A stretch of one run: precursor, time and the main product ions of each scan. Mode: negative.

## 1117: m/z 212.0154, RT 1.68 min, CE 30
ProductMz	92.049	134.026	136.042	141.000	146.096	148.111	156.010	200.094
Intensity	342	68	244	319	509	999	210	50

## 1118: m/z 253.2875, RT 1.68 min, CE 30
ProductMz	196.986
Intensity	999

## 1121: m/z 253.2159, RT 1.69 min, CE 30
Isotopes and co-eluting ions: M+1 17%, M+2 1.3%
ProductMz	253.135	253.216	253.266	253.279
Intensity	7	999	7	12

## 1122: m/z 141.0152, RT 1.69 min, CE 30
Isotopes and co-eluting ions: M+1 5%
ProductMz	114.959	141.019
Intensity	762	999

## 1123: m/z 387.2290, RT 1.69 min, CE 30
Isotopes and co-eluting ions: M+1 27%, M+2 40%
ProductMz	141.015	239.247	304.205	320.378	355.169
Intensity	789	706	999	708	658

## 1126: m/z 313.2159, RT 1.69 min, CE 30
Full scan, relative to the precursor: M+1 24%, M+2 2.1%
ProductMz	78.302	313.216
Intensity	12	999

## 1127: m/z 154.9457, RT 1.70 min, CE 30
ProductMz	77.978	154.946
Intensity	6	999

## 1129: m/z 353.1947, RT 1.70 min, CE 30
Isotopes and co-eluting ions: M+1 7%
ProductMz	98.970	191.055	253.216	255.223
Intensity	716	118	999	63

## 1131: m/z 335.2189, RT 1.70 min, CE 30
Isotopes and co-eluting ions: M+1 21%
ProductMz	161.023	253.216	335.219
Intensity	85	999	120

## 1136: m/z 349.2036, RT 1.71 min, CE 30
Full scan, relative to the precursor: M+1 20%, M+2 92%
ProductMz	253.216
Intensity	999

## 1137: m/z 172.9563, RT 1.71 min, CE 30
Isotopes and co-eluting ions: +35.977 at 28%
ProductMz	154.946	172.956
Intensity	999	205

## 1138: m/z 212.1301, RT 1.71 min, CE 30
ProductMz	92.049	134.027	136.042	141.000	146.096	148.111	156.011
Intensity	310	54	216	331	459	999	221

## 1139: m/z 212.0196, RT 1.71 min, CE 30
ProductMz	92.049	136.042	141.000	146.096	148.111	156.011
Intensity	297	227	346	452	999	221

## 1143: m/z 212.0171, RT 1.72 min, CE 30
ProductMz	92.049	134.026	136.042	141.000	146.096	148.111	156.011
Intensity	323	48	255	382	472	999	223

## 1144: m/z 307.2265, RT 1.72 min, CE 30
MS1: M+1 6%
ProductMz	203.121	254.909	307.227
Intensity	6	6	999

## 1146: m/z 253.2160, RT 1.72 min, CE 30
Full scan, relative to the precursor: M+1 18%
ProductMz	200.101	253.216
Intensity	6	999

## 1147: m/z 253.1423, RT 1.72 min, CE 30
ProductMz	253.152	253.216
Intensity	10	999

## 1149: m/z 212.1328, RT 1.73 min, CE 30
ProductMz	92.049	136.042	141.000	146.096	148.111	156.011
Intensity	301	229	355	459	999	235

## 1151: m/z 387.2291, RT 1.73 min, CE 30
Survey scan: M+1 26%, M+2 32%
ProductMz	112.136	154.945	192.326	201.600	338.714
Intensity	678	689	760	999	729

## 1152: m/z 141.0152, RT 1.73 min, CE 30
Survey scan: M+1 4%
ProductMz	76.680	86.367	90.833	99.867	112.454	123.961	141.019
Intensity	465	487	461	476	562	451	999

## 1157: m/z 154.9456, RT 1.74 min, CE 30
ProductMz	154.915	154.946	154.984
Intensity	8	999	7

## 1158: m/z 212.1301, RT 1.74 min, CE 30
ProductMz	92.049	136.042	141.000	146.096	148.111	156.011	199.123	212.133
Intensity	324	202	351	484	999	254	51	56

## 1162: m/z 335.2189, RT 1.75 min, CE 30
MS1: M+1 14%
ProductMz	135.044	161.023	179.034	253.216	335.219
Intensity	40	210	35	999	132

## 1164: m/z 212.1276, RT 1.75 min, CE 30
ProductMz	92.049	134.026	136.042	141.000	146.096	148.111	156.011
Intensity	357	63	248	349	466	999	240

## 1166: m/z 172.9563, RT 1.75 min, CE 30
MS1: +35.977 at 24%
ProductMz	154.946	172.956
Intensity	999	195

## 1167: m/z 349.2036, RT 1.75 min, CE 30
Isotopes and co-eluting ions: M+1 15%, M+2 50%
ProductMz	253.216
Intensity	999

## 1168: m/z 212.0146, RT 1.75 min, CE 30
ProductMz	92.049	134.026	136.042	141.000	146.096	148.111	156.011
Intensity	271	60	236	332	502	999	187

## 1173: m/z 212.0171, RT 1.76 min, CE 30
ProductMz	92.049	134.026	136.042	141.000	146.096	148.111	156.010
Intensity	273	50	206	325	445	999	234

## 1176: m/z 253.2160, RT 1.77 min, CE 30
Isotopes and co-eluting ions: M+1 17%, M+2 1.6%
ProductMz	197.961	253.216
Intensity	14	999

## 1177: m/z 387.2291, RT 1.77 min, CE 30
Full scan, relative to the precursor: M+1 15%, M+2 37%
ProductMz	197.973	197.993	304.225	305.239	322.135	325.215	357.203
Intensity	437	999	275	345	238	330	946

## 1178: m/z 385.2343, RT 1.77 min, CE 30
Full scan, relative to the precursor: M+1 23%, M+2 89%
ProductMz	259.242	303.231	385.234
Intensity	80	999	156

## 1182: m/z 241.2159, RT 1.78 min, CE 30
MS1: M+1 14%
ProductMz	240.869	241.156	241.216	241.291
Intensity	20	12	999	7

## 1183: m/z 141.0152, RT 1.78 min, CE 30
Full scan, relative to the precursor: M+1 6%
ProductMz	100.956	117.876	141.018
Intensity	675	757	999

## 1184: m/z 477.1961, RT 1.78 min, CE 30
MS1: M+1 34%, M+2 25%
ProductMz	154.946	172.956	303.231
Intensity	787	999	515

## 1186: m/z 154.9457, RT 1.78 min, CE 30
ProductMz	113.651	137.236	154.946
Intensity	14	14	999

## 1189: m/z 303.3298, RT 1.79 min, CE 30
ProductMz	177.091	205.195	231.212	259.242	285.221
Intensity	53	273	87	999	96

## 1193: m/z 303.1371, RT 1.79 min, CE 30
ProductMz	83.048	205.195	231.210	259.242	285.219
Intensity	71	304	68	999	111

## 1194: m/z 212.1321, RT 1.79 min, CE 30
ProductMz	92.049	134.026	136.042	141.000	146.096	148.111	156.011	212.135
Intensity	344	69	258	319	501	999	206	89

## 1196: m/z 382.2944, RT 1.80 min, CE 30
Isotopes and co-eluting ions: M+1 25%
ProductMz	119.058	202.928	215.212	251.196	265.296
Intensity	633	999	665	640	725

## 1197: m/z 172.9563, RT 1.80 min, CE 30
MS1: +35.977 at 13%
ProductMz	154.946	172.956
Intensity	999	196

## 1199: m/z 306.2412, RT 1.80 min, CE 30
ProductMz	125.866	133.172	203.116	262.252	306.241
Intensity	13	14	16	29	999

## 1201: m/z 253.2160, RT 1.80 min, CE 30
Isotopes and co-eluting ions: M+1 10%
ProductMz	253.216	253.278
Intensity	999	10

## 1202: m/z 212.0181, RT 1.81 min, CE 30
ProductMz	92.049	134.027	136.042	141.000	146.096	148.112	156.011	199.083
Intensity	320	61	233	384	536	999	204	47

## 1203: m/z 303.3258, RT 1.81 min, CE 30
ProductMz	199.094	205.194	231.210	259.242	285.221
Intensity	81	238	99	999	93

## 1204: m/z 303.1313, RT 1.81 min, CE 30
ProductMz	203.114	205.195	259.242	285.221
Intensity	48	260	999	70

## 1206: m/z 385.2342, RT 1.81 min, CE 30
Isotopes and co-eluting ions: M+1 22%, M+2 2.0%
ProductMz	197.814	259.242	303.232	385.234
Intensity	34	95	999	155

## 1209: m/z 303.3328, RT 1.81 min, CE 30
ProductMz	83.049	205.195	231.210	259.242	285.221
Intensity	44	246	43	999	104

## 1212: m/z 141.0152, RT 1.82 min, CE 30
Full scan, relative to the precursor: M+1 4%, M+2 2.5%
ProductMz	77.327	141.019
Intensity	857	999

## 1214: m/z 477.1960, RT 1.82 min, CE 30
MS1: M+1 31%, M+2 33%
ProductMz	154.946	172.956	203.116	303.232
Intensity	741	999	34	537

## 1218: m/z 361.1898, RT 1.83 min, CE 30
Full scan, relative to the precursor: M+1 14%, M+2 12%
ProductMz	84.094	112.154	231.245	303.232	361.191
Intensity	43	47	52	447	999

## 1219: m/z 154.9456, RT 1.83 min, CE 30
ProductMz	127.512	154.946
Intensity	10	999

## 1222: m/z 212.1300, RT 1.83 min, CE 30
ProductMz	92.049	134.026	136.042	141.000	146.096	148.111	156.011	197.948
Intensity	325	60	249	338	489	999	261	56

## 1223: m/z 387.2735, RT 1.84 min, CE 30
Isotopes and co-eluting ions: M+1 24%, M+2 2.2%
ProductMz	119.845	199.085	199.102	303.231	305.239	318.985	325.215	353.851	357.205
Intensity	177	223	470	259	999	180	814	200	710

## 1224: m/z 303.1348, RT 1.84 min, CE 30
ProductMz	177.089	203.106	205.195	220.847	231.212	259.242
Intensity	52	56	286	60	67	999

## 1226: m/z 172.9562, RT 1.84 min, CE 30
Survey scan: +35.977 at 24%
ProductMz	154.946	172.956
Intensity	999	197

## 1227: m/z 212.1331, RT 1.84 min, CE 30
ProductMz	92.049	134.027	136.042	141.000	146.096	148.111	156.011	212.136
Intensity	302	56	216	328	454	999	230	58

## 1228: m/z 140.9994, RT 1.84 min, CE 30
ProductMz	70.691	73.226	81.617	96.967	104.928
Intensity	927	934	999	972	919

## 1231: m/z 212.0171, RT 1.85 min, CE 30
ProductMz	92.049	134.026	136.042	141.000	146.096	148.111	156.011
Intensity	389	66	212	357	488	999	226

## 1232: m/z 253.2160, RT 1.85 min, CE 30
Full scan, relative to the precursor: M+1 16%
ProductMz	253.216
Intensity	999

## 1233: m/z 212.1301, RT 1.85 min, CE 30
ProductMz	92.049	134.026	136.042	141.000	146.096	148.111	156.011
Intensity	306	52	223	321	513	999	236

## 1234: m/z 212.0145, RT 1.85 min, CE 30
ProductMz	92.049	134.027	136.042	141.000	146.096	148.111	156.011
Intensity	311	54	222	317	387	999	192

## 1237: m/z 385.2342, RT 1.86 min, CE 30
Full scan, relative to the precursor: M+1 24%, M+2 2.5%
ProductMz	259.242	303.232	385.234
Intensity	95	999	198

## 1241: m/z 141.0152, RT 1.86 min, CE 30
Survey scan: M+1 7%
ProductMz	104.882	117.606	121.069	134.085
Intensity	860	974	999	887

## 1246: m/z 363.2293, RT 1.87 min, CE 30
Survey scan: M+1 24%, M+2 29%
ProductMz	99.398	116.971	150.697	158.890	246.679
Intensity	973	999	878	891	898

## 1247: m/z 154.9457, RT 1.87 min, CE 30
ProductMz	72.991	92.049	154.946
Intensity	8	6	999

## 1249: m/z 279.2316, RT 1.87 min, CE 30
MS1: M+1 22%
ProductMz	279.138	279.232	279.305
Intensity	7	999	12

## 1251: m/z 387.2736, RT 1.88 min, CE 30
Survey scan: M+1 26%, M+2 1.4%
ProductMz	73.389	91.634	202.922	236.572	284.675	306.894	369.346
Intensity	586	634	999	541	606	568	603

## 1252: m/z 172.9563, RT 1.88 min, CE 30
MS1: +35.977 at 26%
ProductMz	154.946	172.956
Intensity	999	198

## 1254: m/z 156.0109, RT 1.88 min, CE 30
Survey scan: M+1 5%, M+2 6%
ProductMz	78.972	79.980	92.049	156.011
Intensity	16	18	450	999

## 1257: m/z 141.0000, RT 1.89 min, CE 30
ProductMz	96.713	103.964	117.108
Intensity	877	882	999

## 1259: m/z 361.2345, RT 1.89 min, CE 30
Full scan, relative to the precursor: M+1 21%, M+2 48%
ProductMz	279.232	361.235
Intensity	999	121

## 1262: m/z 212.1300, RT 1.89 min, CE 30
ProductMz	92.049	136.042	141.000	146.096	148.111	156.011	212.134
Intensity	325	267	380	449	999	262	67

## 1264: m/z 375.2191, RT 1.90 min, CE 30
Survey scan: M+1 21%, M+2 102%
ProductMz	279.232
Intensity	999

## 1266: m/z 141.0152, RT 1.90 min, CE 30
ProductMz	81.736	86.314
Intensity	943	999

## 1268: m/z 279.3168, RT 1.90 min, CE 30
ProductMz	261.221	279.320
Intensity	829	999

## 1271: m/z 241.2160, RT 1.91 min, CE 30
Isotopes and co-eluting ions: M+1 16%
ProductMz	240.870	241.216	241.275
Intensity	14	999	10

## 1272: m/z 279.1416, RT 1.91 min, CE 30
ProductMz	261.222	279.143
Intensity	903	999

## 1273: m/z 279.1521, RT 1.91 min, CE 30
ProductMz	261.222
Intensity	999

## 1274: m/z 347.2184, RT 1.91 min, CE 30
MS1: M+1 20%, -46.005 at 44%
ProductMz	279.232	347.219
Intensity	999	198

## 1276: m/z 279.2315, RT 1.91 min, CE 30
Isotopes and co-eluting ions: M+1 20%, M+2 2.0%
ProductMz	279.136	279.232	279.289	279.306
Intensity	6	999	6	12

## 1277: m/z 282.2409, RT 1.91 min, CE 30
ProductMz	70.558	198.902	282.241
Intensity	11	7	999

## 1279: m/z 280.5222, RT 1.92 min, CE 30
ProductMz	70.057	70.062
Intensity	999	599

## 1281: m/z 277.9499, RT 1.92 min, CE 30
ProductMz	199.506	266.231
Intensity	999	344

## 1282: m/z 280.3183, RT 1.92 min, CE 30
ProductMz	70.057	70.062
Intensity	999	649

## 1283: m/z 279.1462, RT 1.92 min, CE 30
ProductMz	279.232	279.306
Intensity	999	9

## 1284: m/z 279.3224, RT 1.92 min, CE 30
ProductMz	279.139	279.232	279.304
Intensity	7	999	10

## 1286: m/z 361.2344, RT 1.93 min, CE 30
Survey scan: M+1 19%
ProductMz	279.232	361.235
Intensity	999	157

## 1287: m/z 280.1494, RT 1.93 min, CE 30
ProductMz	70.057	70.062
Intensity	999	550

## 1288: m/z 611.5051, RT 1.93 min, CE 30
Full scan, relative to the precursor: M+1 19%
ProductMz	279.232
Intensity	999

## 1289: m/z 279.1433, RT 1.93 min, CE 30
ProductMz	279.232	279.306
Intensity	999	9

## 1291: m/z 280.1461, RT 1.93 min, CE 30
ProductMz	70.057	70.062
Intensity	999	591

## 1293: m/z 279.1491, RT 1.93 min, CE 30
ProductMz	279.158	279.232	279.327
Intensity	12	999	8

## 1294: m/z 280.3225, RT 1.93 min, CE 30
ProductMz	70.057
Intensity	999

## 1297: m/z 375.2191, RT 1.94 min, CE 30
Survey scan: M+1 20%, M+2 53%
ProductMz	279.232
Intensity	999

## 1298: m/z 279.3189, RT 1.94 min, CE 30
ProductMz	279.232	279.306
Intensity	999	11

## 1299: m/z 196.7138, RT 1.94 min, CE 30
ProductMz	77.718	117.173	129.921	188.634
Intensity	999	847	749	781

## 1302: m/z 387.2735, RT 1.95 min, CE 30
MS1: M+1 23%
ProductMz	88.899	89.095	167.216	269.076
Intensity	929	959	887	999

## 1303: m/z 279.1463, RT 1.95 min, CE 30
ProductMz	199.531
Intensity	999

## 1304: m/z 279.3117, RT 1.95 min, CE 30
ProductMz	279.156	279.232
Intensity	8	999

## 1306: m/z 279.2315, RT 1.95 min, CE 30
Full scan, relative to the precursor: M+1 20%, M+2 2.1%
ProductMz	279.138	279.232	279.304
Intensity	7	999	11

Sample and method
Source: Homo sapiens
Mass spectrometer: Thermo Q Exactive Plus Orbitrap
This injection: method: CSH, negative mode; material: jejunum lumen supernatant; time: time point 10; factor: Time point 10
Project: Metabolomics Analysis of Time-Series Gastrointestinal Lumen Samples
